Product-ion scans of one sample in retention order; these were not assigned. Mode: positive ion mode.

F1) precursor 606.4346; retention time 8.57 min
**Intense (over 50%)** 276.1595,258.1487,336.1803,434.2892,322.1641
**Moderate (10 to 50%)** 606.4331,235.1320,364.1745,217.1223,190.1257,435.2925,259.1512,494.3100,323.1654

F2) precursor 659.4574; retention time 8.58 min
**Intense (over 50%)** 659.4574,599.4376
**Moderate (10 to 50%)** 223.1445,353.2060,381.2749,333.1394,547.3317,334.1280,487.3108,417.2703,577.4551,269.1499
**Faint (up to 10%)** 600.4376,465.3321

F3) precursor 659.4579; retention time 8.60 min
**Intense (over 50%)** 659.4584
**Moderate (10 to 50%)** 599.4368,223.1443,381.2697,465.3313,547.3326,333.1395,417.2731,443.3232,353.2079,577.4526,269.1491,600.4412
**Faint (up to 10%)** 334.1261

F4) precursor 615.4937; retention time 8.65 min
**Intense (over 50%)** 615.4847
**Moderate (10 to 50%)** 597.4816,261.2179,121.1037,163.1472,119.0870,133.1002
**Faint (up to 10%)** 337.2740,598.4764,137.1339,287.2352,173.1305,147.1206,151.1452

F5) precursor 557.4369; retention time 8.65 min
**Intense (over 50%)** 557.4365
**Faint (up to 10%)** 236.1301

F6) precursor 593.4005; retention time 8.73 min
**Intense (over 50%)** 593.4000
**Moderate (10 to 50%)** 213.0764,591.3874,533.3759,481.2748,421.2560,195.0660
**Faint (up to 10%)** 479.2579,534.3829,167.0698,149.0616,482.2796,214.0788,211.0601

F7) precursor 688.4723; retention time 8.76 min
**Intense (over 50%)** 688.4727
**Moderate (10 to 50%)** 686.4540,576.3467,628.4495,308.1506
**Faint (up to 10%)** 207.1354,629.4559,262.1421,516.3227,309.1512,251.0936,291.1434,244.1324,290.1389

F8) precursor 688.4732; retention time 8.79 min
**Intense (over 50%)** 688.4729
**Moderate (10 to 50%)** 308.1488,516.3275,628.4506,251.0925,629.4553
**Faint (up to 10%)** 244.1331,576.3478,290.1429,630.4589,686.4539,262.1434,574.3300,573.4016

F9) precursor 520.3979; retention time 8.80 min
**Intense (over 50%)** 250.1442,520.3972
**Moderate (10 to 50%)** 278.1380,296.1483,191.1064,251.1474,408.2734,232.1347
**Faint (up to 10%)** 190.1240,297.1509,209.1168,163.1126,149.0966,237.1126

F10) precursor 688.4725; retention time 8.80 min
**Intense (over 50%)** 688.4719
**Moderate (10 to 50%)** 628.4559,308.1497,516.3266,251.0925,686.4563,629.4547,576.3464,244.1346,216.1358
**Faint (up to 10%)** 290.1360,262.1457,404.2069,305.1682

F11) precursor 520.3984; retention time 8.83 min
**Intense (over 50%)** 250.1440
**Moderate (10 to 50%)** 520.3993,278.1385,296.1493,191.1072,408.2733,232.1333,251.1479
**Faint (up to 10%)** 149.0967,190.1227,209.1167,163.1117,409.2774,279.1415

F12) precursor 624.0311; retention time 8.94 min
**Intense (over 50%)** 622.0287
**Moderate (10 to 50%)** 540.0043
**Faint (up to 10%)** 477.9886

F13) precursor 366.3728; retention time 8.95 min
**Intense (over 50%)** 284.2953,366.3717
**Moderate (10 to 50%)** 285.2969

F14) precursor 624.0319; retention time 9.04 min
**Intense (over 50%)** 622.0283
**Moderate (10 to 50%)** 540.0054
**Faint (up to 10%)** 477.9881,558.0152

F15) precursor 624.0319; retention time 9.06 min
**Intense (over 50%)** 622.0287
**Moderate (10 to 50%)** 540.0051
**Faint (up to 10%)** 477.9883

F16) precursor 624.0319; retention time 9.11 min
**Intense (over 50%)** 622.0286
**Moderate (10 to 50%)** 540.0049
**Faint (up to 10%)** 477.9891,558.0143,475.9923,393.9709

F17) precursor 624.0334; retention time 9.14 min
**Intense (over 50%)** 622.0283
**Moderate (10 to 50%)** 540.0048
**Faint (up to 10%)** 477.9886,558.0155

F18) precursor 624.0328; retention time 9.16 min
**Intense (over 50%)** 622.0283
**Moderate (10 to 50%)** 540.0054
**Faint (up to 10%)** 477.9874,558.0155

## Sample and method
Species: Solanum lycopersicum
Instrument: maXis
Method: maXis QTOF, C18, positive mode
Material: petiole
Study: 3D Nightshade MaXis
